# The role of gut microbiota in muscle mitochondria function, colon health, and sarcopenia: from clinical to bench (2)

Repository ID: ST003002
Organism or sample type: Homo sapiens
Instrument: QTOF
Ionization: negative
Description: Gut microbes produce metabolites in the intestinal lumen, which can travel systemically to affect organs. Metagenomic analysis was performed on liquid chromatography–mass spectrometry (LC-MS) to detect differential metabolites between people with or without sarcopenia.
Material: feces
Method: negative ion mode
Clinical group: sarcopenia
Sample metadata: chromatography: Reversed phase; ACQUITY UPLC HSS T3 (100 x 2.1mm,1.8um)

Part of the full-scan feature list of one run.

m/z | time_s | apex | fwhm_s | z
363.154 | 375 | 3.8e2 | 2 | -
527.267 | 375 | 2.8e2 | 4 | -
581.276 | 375 | 7.1e2 | 15 | -
533.383 | 375 | 6.5e2 | 2 | -
493.312 | 375 | 5.9e2 | 16 | -
485.308 | 375 | 3.4e2 | 5 | -
399.221 | 375 | 2.6e2 | 3 | -
299.186 | 376 | 1.1e3 | 4 | -
158.847 | 376 | 2.7e2 | 3 | -
513.251 | 377 | 8.2e2 | 4 | -
615.281 | 377 | 2.6e2 | 3 | -
268.953 | 377 | 3.3e2 | 16 | -
257.175 | 377 | 3.2e2 | 7 | -
119.947 | 378 | 2.9e2 | 4 | -
198.907 | 378 | 5.6e2 | 102 | -
582.281 | 378 | 3.0e2 | 7 | -
363.941 | 378 | 3.0e2 | 4 | -
609.325 | 378 | 2.9e2 | 3 | -
327.127 | 378 | 2.9e2 | 4 | -
405.263 | 379 | 7.3e2 | 4 | -
341.195 | 379 | 5.2e2 | 8 | -
255.159 | 379 | 3.0e2 | 5 | -
607.311 | 379 | 2.8e2 | 4 | -
477.284 | 379 | 5.1e2 | 3 | -
218.876 | 380 | 3.7e2 | 10 | -
441.241 | 380 | 3.4e2 | 3 | -
258.819 | 380 | 3.0e2 | 8 | -
442.288 | 381 | 3.2e2 | 3 | -
539.355 | 381 | 3.0e2 | 5 | -
518.311 | 381 | 5.1e2 | 3 | -
343.212 | 381 | 4.3e2 | 6 | -
547.361 | 382 | 3.3e2 | 2 | -
568.302 | 382 | 2.9e2 | 3 | -
463.305 | 383 | 7.6e2 | 5 | -
526.301 | 383 | 3.0e2 | 2 | -
364.938 | 383 | 2.8e2 | 8 | -
201.802 | 383 | 7.3e2 | 162 | -
493.314 | 383 | 6.0e2 | 14 | -
463.268 | 383 | 5.3e2 | 10 | -
268.953 | 383 | 3.8e2 | 9 | -
329.232 | 383 | 3.0e2 | 2 | -
467.272 | 383 | 2.5e2 | 4 | -
455.263 | 384 | 4.4e2 | 32 | -
487.235 | 384 | 3.6e2 | 6 | -
513.340 | 384 | 2.9e2 | 4 | -
629.259 | 384 | 3.2e2 | 2 | -
513.286 | 384 | 2.9e2 | 3 | -
222.831 | 385 | 3.4e2 | 10 | -
255.159 | 385 | 3.1e2 | 3 | -
119.947 | 385 | 3.0e2 | 6 | -
481.280 | 385 | 2.8e2 | 3 | -
493.292 | 385 | 3.3e2 | 6 | -
511.235 | 386 | 1.0e3 | 4 | 1
448.305 | 386 | 5.4e2 | 2 | -
471.241 | 386 | 3.8e2 | 3 | -
158.847 | 386 | 3.2e2 | 6 | -
224.827 | 386 | 3.0e2 | 13 | -
405.263 | 387 | 3.9e2 | 3 | -
485.184 | 387 | 3.0e2 | 4 | -
520.908 | 387 | 2.9e2 | 8 | -
491.299 | 387 | 2.8e2 | 4 | -
553.320 | 387 | 2.4e2 | 3 | -
441.284 | 387 | 8.4e2 | 30 | -
141.128 | 387 | 7.4e2 | 40 | -
449.290 | 387 | 5.3e2 | 13 | -
323.125 | 388 | 3.8e2 | 14 | -
418.212 | 389 | 8.2e2 | 4 | -
573.344 | 389 | 5.6e2 | 4 | -
481.209 | 389 | 3.5e2 | 2 | -
416.196 | 389 | 6.3e2 | 4 | -
285.124 | 389 | 5.8e2 | 4 | -
319.165 | 389 | 4.6e2 | 5 | -
367.211 | 389 | 3.3e2 | 19 | -
587.286 | 390 | 1.3e3 | 5 | 1
454.189 | 390 | 4.2e2 | 2 | -
539.358 | 390 | 3.3e2 | 3 | -
694.378 | 390 | 1.3e3 | 3 | 1
329.232 | 390 | 5.6e2 | 17 | -
667.360 | 390 | 5.3e2 | 2 | -
365.196 | 390 | 4.6e2 | 12 | -
317.150 | 390 | 4.4e2 | 5 | -
364.139 | 390 | 3.0e2 | 2 | -
501.320 | 391 | 9.1e2 | 5 | -
407.279 | 391 | 4.6e2 | 15 | -
691.403 | 391 | 4.5e2 | 2 | -
499.915 | 391 | 2.6e2 | 3 | -
509.346 | 391 | 6.2e2 | 9 | -
512.323 | 392 | 3.2e2 | 6 | -
119.947 | 392 | 3.0e2 | 9 | -
255.159 | 392 | 2.6e2 | 3 | -
513.341 | 392 | 2.7e2 | 4 | -
395.243 | 392 | 2.6e2 | 5 | -
397.204 | 393 | 7.2e2 | 4 | -
446.290 | 393 | 1.2e3 | 4 | 1
227.129 | 393 | 9.3e2 | 4 | -
183.139 | 393 | 3.0e2 | 3 | -
315.180 | 394 | 5.2e2 | 3 | -
493.288 | 394 | 4.7e2 | 5 | -
194.956 | 394 | 3.1e2 | 8 | -
519.335 | 394 | 2.5e2 | 3 | -
